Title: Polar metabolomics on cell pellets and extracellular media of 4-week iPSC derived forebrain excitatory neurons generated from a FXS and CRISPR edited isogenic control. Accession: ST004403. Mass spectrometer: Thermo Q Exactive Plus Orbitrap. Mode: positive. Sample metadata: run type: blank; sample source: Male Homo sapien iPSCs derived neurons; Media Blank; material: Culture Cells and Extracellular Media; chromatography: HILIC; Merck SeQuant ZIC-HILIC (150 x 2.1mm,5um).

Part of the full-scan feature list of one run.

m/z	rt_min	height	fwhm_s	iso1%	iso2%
234.077	6.57	3.2e6	50	-	-
116.053	6.57	1.2e6	10	-	-
384.144	6.57	1.2e6	10	-	-
310.107	6.57	1.2e6	11	-	-
250.051	6.57	1.2e6	23	-	-
70.066	6.60	1.0e8	7	7	-
182.092	6.60	1.5e6	14	-	-
231.134	6.60	1.2e6	10	-	-
244.098	6.60	1.1e6	13	-	-
192.576	6.60	1.1e6	10	-	-
116.071	6.62	2.0e9	17	0	-
117.074	6.62	1.2e8	17	2	-
157.097	6.62	1.1e7	16	-	-
98.060	6.62	1.2e6	17	-	-
121.087	6.67	2.4e6	16	-	-
262.077	6.67	2.2e6	13	-	-
116.084	6.67	2.0e6	16	-	-
158.101	6.69	1.1e6	17	-	-
70.066	6.71	1.1e8	13	-	-
116.067	6.71	1.1e7	8	-	-
130.050	6.71	4.5e6	7	-	-
116.063	6.71	4.2e6	8	-	-
116.081	6.71	3.0e6	8	-	-
119.049	6.71	1.6e6	13	-	-
91.055	6.71	1.2e6	11	-	-
165.055	6.76	5.9e6	14	11	-
182.081	6.79	2.7e7	11	11	-
136.076	6.79	7.2e6	14	9	-
123.044	6.79	2.7e6	14	-	-
458.205	6.79	2.4e6	20	19	-
147.044	6.79	1.4e6	14	-	-
72.081	6.81	6.8e6	16	-	-
240.095	6.86	7.5e7	24	9	1
70.066	6.86	2.4e7	6	-	-
201.087	6.86	1.4e7	16	8	-
457.202	6.86	1.3e7	20	-	-
162.112	6.86	7.3e6	4	-	-
84.045	6.86	3.6e6	10	5	-
219.111	6.86	2.7e6	14	-	-
104.071	6.86	1.4e6	7	-	-
171.077	6.86	1.0e6	14	-	-
241.092	6.86	9.1e5	20	-	-
218.114	6.88	2.5e8	16	9	1
435.220	6.88	1.5e7	14	18	3
132.102	6.88	1.2e7	66	-	-
130.050	6.88	1.1e7	14	5	-
256.069	6.88	9.8e6	24	-	-
147.076	6.88	8.9e6	16	5	-
74.097	6.88	6.7e6	11	-	-
86.097	6.88	6.6e6	28	-	-
184.060	6.88	2.2e6	17	10	-
200.103	6.88	1.9e6	14	12	-
70.066	6.95	4.1e6	9	-	-
104.071	6.95	2.7e6	9	-	-
479.184	6.95	1.7e6	23	-	-
122.081	6.97	3.0e7	14	4	-
162.112	7.02	2.3e8	11	8	1
130.050	7.05	3.3e6	6	-	-
104.071	7.07	2.3e6	11	-	-
86.097	7.09	5.8e6	34	-	-
234.077	7.09	1.6e6	19	-	-
123.041	7.12	9.9e5	21	4	16
100.112	7.12	9.5e5	31	-	-
88.076	7.14	4.4e6	20	-	-
115.123	7.14	1.3e6	73	-	-
113.108	7.16	3.5e6	68	-	-
166.053	7.19	1.9e6	10	6	5
74.097	7.26	6.1e6	7	-	-
123.055	7.26	1.6e6	80	-	-
117.074	7.26	9.6e5	36	-	-
255.101	7.28	2.1e6	10	8	4
74.097	7.31	6.4e6	4	-	-
168.077	7.33	2.3e6	11	7	-
294.118	7.36	2.8e7	10	12	2
212.095	7.36	2.2e7	24	7	1
380.166	7.36	8.4e6	10	15	3
276.108	7.36	1.6e6	10	13	-
239.106	7.38	1.8e6	20	-	-
264.108	7.43	1.1e6	11	11	-
713.067	7.43	9.4e5	10	10	83
74.097	7.45	5.8e6	6	-	-
282.118	7.50	3.9e6	13	17	-
381.129	7.50	1.1e6	7	17	-
120.066	7.55	1.9e6	6	-	-
124.087	7.57	9.8e5	23	7	-
88.076	7.60	4.2e6	16	-	-
156.077	7.60	2.2e6	7	-	-
130.159	7.60	1.5e6	39	-	-
102.055	7.62	6.4e6	4	-	-
74.061	7.62	6.0e6	4	-	-
304.100	7.62	9.4e5	13	11	-
244.098	7.64	2.0e6	13	12	7
240.095	7.64	1.1e6	13	9	-
74.061	7.67	3.3e7	6	-	-
234.077	7.67	7.4e6	13	8	5
203.053	7.67	2.4e6	13	7	-
391.101	7.67	2.2e6	11	18	5
164.029	7.67	1.6e6	16	-	-
124.087	7.67	9.1e5	34	-	-
120.060	7.69	1.4e6	10	-	-
